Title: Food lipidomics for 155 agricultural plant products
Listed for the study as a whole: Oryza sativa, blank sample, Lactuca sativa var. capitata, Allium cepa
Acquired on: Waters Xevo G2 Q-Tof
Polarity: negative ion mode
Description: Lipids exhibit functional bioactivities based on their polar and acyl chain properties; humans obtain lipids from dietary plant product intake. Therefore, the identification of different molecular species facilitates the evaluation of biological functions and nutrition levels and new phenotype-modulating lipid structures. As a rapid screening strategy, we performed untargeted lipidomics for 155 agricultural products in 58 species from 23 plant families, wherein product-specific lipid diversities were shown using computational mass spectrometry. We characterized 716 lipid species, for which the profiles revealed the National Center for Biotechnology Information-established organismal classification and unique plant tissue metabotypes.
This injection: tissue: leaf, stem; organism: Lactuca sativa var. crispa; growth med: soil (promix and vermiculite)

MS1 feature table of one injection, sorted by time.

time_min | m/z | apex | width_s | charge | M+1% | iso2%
5.22 | 963.554 | 2.9e2 | 11 | - | - | -
5.22 | 1049.523 | 2.6e2 | 9 | - | - | -
5.22 | 1572.127 | 2.4e2 | 5 | - | - | -
5.22 | 936.518 | 1.9e2 | 8 | - | - | -
5.24 | 1083.398 | 5.0e2 | 5 | - | - | -
5.24 | 1000.578 | 3.3e2 | 7 | - | - | -
5.24 | 967.548 | 2.4e2 | 9 | - | - | -
5.28 | 989.578 | 6.0e2 | 6 | - | - | -
5.28 | 1026.564 | 4.6e2 | 6 | - | - | -
5.28 | 695.475 | 3.6e2 | 6 | - | - | -
5.28 | 1025.549 | 2.6e2 | 11 | - | - | -
5.28 | 1048.549 | 2.2e2 | 8 | - | - | -
5.28 | 320.720 | 1.7e2 | 10 | - | - | -
5.30 | 1002.650 | 7.1e2 | 5 | - | - | -
5.30 | 1005.532 | 6.8e2 | 7 | - | - | -
5.30 | 961.538 | 4.2e2 | 8 | 1 | 59 | -
5.30 | 979.541 | 3.9e2 | 7 | - | - | -
5.30 | 1006.555 | 3.9e2 | 8 | - | - | -
5.30 | 1096.475 | 3.6e2 | 4 | - | - | -
5.32 | 1004.578 | 6.9e2 | 7 | - | - | -
5.32 | 994.549 | 2.9e2 | 5 | - | - | -
5.32 | 1047.706 | 2.5e2 | 7 | - | - | -
5.33 | 1003.552 | 6.2e2 | 12 | - | - | -
5.33 | 941.651 | 3.9e2 | 4 | - | - | -
5.33 | 1024.543 | 3.2e2 | 5 | - | - | -
5.33 | 1021.572 | 2.8e2 | 13 | - | - | -
5.33 | 1002.563 | 2.4e2 | 12 | - | - | -
5.33 | 1098.487 | 2.0e2 | 7 | - | - | -
5.33 | 804.568 | 1.8e2 | 5 | - | - | -
5.35 | 1050.518 | 2.1e2 | 10 | - | - | -
5.36 | 1071.720 | 3.6e2 | 6 | - | - | -
5.36 | 1035.660 | 2.0e2 | 4 | - | - | -
5.36 | 1012.574 | 1.8e2 | 4 | - | - | -
5.36 | 106.040 | 1.7e2 | 6 | - | - | -
5.37 | 1016.572 | 3.1e2 | 4 | - | - | -
5.37 | 1029.556 | 2.8e2 | 3 | - | - | -
5.37 | 956.670 | 1.7e2 | 8 | - | - | -
5.37 | 911.644 | 3.7e2 | 2 | - | - | -
5.37 | 158.978 | 3.7e2 | 4 | - | - | -
5.38 | 655.607 | 6.6e2 | 4 | - | - | -
